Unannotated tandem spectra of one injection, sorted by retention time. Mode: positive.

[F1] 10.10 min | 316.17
298.963,100
242.058,21
280.983,19
298.103,13
235.763,11
278.049,8
284.073,7
213.041,7
234.939,5
243.180,5
256.166,5
138.957,4
252.921,4
271.125,3

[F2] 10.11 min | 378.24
213.100,100
361.096,25
359.878,23
185.077,20
289.030,14
342.236,11
243.196,6
368.967,6
216.774,6
337.022,5
145.150,4
324.143,4
367.665,4
228.174,3

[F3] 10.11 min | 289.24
270.992,100
231.114,46
247.268,32
243.966,28
283.290,25
144.996,21
268.245,18
135.992,15
271.825,14
243.058,12
215.237,11
216.998,9
247.983,9
161.965,8

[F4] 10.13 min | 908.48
662.201,100
803.195,90
890.067,71
769.435,64
786.182,63
673.418,60
577.992,56
557.140,54
724.160,47
872.584,46
782.149,45
509.165,41
760.549,39
690.408,38

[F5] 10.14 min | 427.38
269.004,100
408.971,34
286.980,33
129.001,19
391.112,15
418.386,14
410.336,11
421.272,9
391.851,8
417.684,8
378.885,7
402.693,6
301.373,6
382.101,5

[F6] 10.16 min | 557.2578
281.000,100
392.195,84
277.102,62
249.108,51
538.905,30
547.561,29
512.035,18
511.315,17
551.329,15
503.184,14
527.874,13
526.740,12
426.087,11
482.523,10

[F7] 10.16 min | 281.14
262.984,100
245.044,62
216.999,27
235.150,27
227.105,18
198.976,14
161.061,6
195.050,5
166.976,4
207.099,3
164.955,3
147.128,3

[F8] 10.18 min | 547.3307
220.911,100
264.969,82
309.133,81
394.901,67
459.064,62
503.301,62
440.887,55
529.035,52
481.890,48
441.413,45
175.006,36
415.282,36
510.352,35
537.865,35

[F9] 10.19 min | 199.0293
157.959,100
96.931,75
82.954,69
94.908,45
121.027,42
99.881,39
92.894,38
80.951,38
111.015,37
68.993,36
106.918,35
114.000,30
128.044,23
124.962,22

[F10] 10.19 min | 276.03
234.832,100
257.075,15
258.225,13
216.032,10
262.740,10
230.138,10
252.868,8
259.113,8
213.173,6
231.010,6
203.084,5
198.823,4
160.064,4
197.121,3

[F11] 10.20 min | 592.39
547.137,100
574.154,22
503.422,15
331.902,10
505.359,9
510.151,9
459.354,8
445.196,8
485.445,8
576.208,7
487.029,7
440.886,6
580.662,5
442.670,5

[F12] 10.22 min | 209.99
169.025,100
153.974,52
192.065,47
194.075,42
127.141,31
193.086,24
200.249,18
167.172,18
191.065,17
149.848,11
194.986,10
170.160,9
207.806,9
87.916,8

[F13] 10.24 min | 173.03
131.903,100
156.000,53
155.010,28

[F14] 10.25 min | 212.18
170.054,100
194.062,11
195.038,5
93.873,4
170.914,3

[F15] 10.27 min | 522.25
433.226,100
504.227,36
415.123,24
432.676,20
391.318,10
367.250,9
490.008,7
506.738,6
409.201,6
362.222,5
357.442,5
247.182,5
450.049,5
512.809,4

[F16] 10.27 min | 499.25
329.173,100
481.892,35
481.173,33
318.118,30
272.896,25
488.411,18
490.540,13
365.102,10
334.059,9
477.314,9
336.688,7
463.140,7
463.854,6
405.752,5

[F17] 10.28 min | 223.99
178.044,100
164.933,96
182.913,93
206.020,40
207.060,31
164.207,28
163.087,28
177.001,23
120.961,19
148.843,15
205.177,13
208.255,12
187.100,12
193.120,11

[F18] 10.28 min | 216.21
197.873,100
198.841,21
174.942,19
170.044,12
172.968,11
195.082,5
171.087,5
132.043,4
156.031,4
180.967,4
194.084,3

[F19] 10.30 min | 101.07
59.841,100
58.876,35
83.028,12
73.212,6
91.457,6
79.670,5

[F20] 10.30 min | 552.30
499.212,100
534.863,88
355.219,68
534.179,68
545.364,52
528.645,49
495.288,49
466.778,38
524.286,35
501.386,32
520.257,31
251.194,30
525.306,28
429.032,26

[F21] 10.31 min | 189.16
147.937,100
167.951,58
172.174,53
171.123,46
161.170,25
131.831,21
147.076,14
169.056,13
158.912,12
143.163,9
178.086,8
165.928,8
159.890,6
156.052,5

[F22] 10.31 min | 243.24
198.127,100
225.045,26
150.957,16
210.832,5
201.976,5
122.989,4
201.182,3

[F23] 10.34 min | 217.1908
173.059,100
172.029,24
176.913,18
199.880,8

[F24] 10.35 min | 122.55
95.034,100
93.994,90
80.969,55
107.868,55
113.002,50
92.986,49
102.008,36
85.971,24
96.000,8
75.917,6

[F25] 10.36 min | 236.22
190.876,100
179.953,22
195.011,19
218.043,17
219.058,14
129.995,10
177.089,10
179.034,7
104.985,5
123.930,4
136.012,4
178.065,3
226.993,3
189.999,3

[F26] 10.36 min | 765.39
660.428,100
545.094,55
718.601,41
594.030,32
747.150,30
729.594,30
503.931,29
414.977,27
706.929,27
730.669,26
749.800,26
704.887,24
667.068,24
690.321,21

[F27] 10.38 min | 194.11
152.829,100
134.881,29
176.960,11
166.068,10
170.833,6
151.881,6
99.949,5
175.967,4

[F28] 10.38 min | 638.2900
262.148,100
245.178,84
376.226,53
377.099,52
498.073,41
474.179,36
620.286,33
456.106,32
594.956,31
603.884,29
556.369,26
621.185,23
203.222,19
570.756,19

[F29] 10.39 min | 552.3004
507.118,100
536.110,87
500.773,81
518.224,71
453.304,68
481.134,67
363.136,61
535.440,61
517.220,59
515.161,50
470.305,49
489.342,48
408.722,44
415.310,43

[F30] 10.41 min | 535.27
517.221,100
499.149,54
500.120,47
489.533,38
337.167,35
479.549,32
261.155,26
458.872,22
374.265,22
526.088,21
403.445,21
502.608,19
461.330,18
481.299,17

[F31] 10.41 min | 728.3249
563.130,100
335.048,98
447.989,91
710.263,51
318.096,32
714.731,22
544.929,19
598.394,17
692.021,14
449.155,14
459.208,12
230.212,11
661.577,10
641.124,10

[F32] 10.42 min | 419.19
401.047,100
239.243,55
382.884,14
341.339,10
256.919,9
338.087,8
362.384,8
374.290,8
358.017,6
373.026,5
247.284,5
401.987,5
340.207,4
274.837,4

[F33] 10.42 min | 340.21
262.156,100
322.093,89
280.104,23
245.162,7
295.123,5
322.946,4
324.945,3

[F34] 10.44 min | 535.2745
518.162,100
514.976,49
523.537,43
306.810,31
527.118,28
405.356,20
367.871,19
308.192,18
404.204,17
504.088,14
365.090,13
527.673,12
519.373,11
437.338,10

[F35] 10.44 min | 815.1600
721.620,100
609.859,91
757.808,90
692.796,90
713.395,85
671.441,78
651.578,74
606.282,68
544.478,67
582.234,53
673.009,52
557.222,47
597.368,39
708.325,38

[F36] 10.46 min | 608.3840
592.210,100
591.239,73
573.143,22
504.293,3

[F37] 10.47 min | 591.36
309.181,100
572.703,81
177.092,73
547.234,59
545.061,52
554.970,49
425.893,46
559.375,39
229.279,35
264.898,35
221.137,34
397.195,34
529.745,33
513.414,32

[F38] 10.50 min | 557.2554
401.192,100
515.275,71
395.221,67
487.323,47
516.100,36
514.656,27
259.039,22
539.112,19
402.116,17
549.166,17
547.423,12
502.370,11
426.154,10
296.732,9

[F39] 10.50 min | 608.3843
593.204,100
592.256,34
574.105,14
574.858,9
601.532,9
595.314,7
547.859,6
570.972,6
544.361,5
573.351,5
516.054,5
565.412,4
355.006,4
539.180,4

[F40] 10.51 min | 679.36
661.310,100
548.323,94
476.993,38
547.758,29
669.603,27
546.421,23
401.466,20
385.104,19
478.518,17
644.345,13
648.292,13
527.820,12
530.136,12
370.794,12

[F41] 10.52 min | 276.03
234.876,100
258.160,73
240.863,55
257.016,27
199.009,23
248.081,20
213.030,13
231.171,12
258.810,12
188.981,8
253.131,6
219.843,6
126.084,5
186.101,5

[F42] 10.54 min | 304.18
286.816,100
236.944,91
124.876,49
268.863,42
286.288,38
262.866,33
186.971,30
255.038,13
254.115,9
280.914,9
259.222,9
219.052,8
282.982,6
261.961,6

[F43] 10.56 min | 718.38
687.928,100
700.545,79
708.973,72
682.405,67
472.401,58
638.727,51
456.318,42
528.115,39
636.099,34
701.059,33
537.158,29
370.891,29
686.319,27
526.284,26

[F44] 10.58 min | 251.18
116.967,100
174.965,50
233.056,47
215.041,12
134.905,11
115.009,7
192.940,7
163.008,6
177.087,6
219.252,6
100.945,4
207.080,4
205.081,4
209.966,4

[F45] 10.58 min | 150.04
105.847,100
107.907,23
122.141,16
113.955,12
132.050,11
71.952,8
108.973,7
133.178,7
120.146,7
134.038,7
147.982,6
104.058,6
87.989,5

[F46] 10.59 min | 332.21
313.921,100
296.227,89
237.060,64
290.967,58
314.851,50
279.045,30
185.121,25
285.947,24
297.133,23
186.922,17
274.091,17
218.227,17
224.987,16
229.990,15

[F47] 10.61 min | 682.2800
420.096,100
664.125,98
657.248,18
263.034,16
567.319,14
658.532,13
670.222,12
637.669,11
506.394,10
629.402,9
569.230,8
673.078,7
575.094,7
373.243,6

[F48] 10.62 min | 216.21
197.830,100
174.812,21
199.033,12
171.143,9
203.833,6
169.877,5

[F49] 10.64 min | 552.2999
535.008,100
533.931,39
534.450,38
499.203,37
332.660,31
516.656,19
337.058,16
429.079,16
370.982,15
531.247,15
542.891,14
319.211,11
498.472,11
362.983,11

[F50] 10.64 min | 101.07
59.919,100
58.893,51
83.170,38
88.779,7
79.029,3

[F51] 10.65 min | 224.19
207.036,100
182.901,63
164.911,32
164.069,18
178.067,12
206.062,8
195.927,5
179.066,5
176.825,4
93.081,4
214.796,4
180.976,4

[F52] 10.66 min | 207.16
130.972,100
188.972,65
116.947,26
160.993,19
175.033,12
144.854,10
178.959,9
190.962,8
147.064,7
149.034,6
151.135,6
164.909,5
123.102,5
133.074,4

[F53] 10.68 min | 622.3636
606.196,100
601.544,26
549.851,22
604.858,16
605.387,12
493.999,9
340.130,8
465.000,8
463.149,8
480.322,7
435.012,7
414.917,7
345.302,6
613.213,6

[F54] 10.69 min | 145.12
103.878,100
125.051,25
126.931,16
98.922,15
108.958,7
100.911,6

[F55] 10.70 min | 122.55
90.986,100
81.063,69
105.141,26
105.958,17
89.083,15
94.083,8

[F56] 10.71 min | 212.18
170.027,100
195.087,11
119.058,6
93.952,5
194.110,5
170.977,5
152.162,4
191.215,3

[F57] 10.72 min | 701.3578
658.120,100
685.591,73
640.540,41
554.225,40
489.015,39
569.296,33
475.059,32
603.504,30
341.333,26
249.033,22
555.481,19
517.362,19
524.169,16
671.946,14

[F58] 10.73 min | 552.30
535.200,100
534.501,49
536.013,47
544.107,42
430.198,31
492.901,25
496.114,23
407.391,22
337.824,19
537.328,16
480.343,16
304.276,16
488.407,14
324.227,14

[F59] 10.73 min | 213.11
195.015,100
166.907,82
170.807,11
177.122,11
170.057,9
163.184,8
88.066,7
152.900,7
181.039,7
184.879,6
139.123,6
95.090,5
196.072,5
80.879,4

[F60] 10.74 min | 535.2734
516.980,100
336.884,86
485.682,66
489.250,60
499.099,59
468.721,46
373.177,43
517.710,36
444.796,36
461.215,36
368.977,31
475.006,27
355.315,26
503.285,25

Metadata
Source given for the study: sea water
Instrument: TSQ Vantage (Thermo Scientific)
Setting: coastal bay, surface water
Method: reverse phase LC, TSQ Vantage SRM, ESI
Material: surface seawater
Project: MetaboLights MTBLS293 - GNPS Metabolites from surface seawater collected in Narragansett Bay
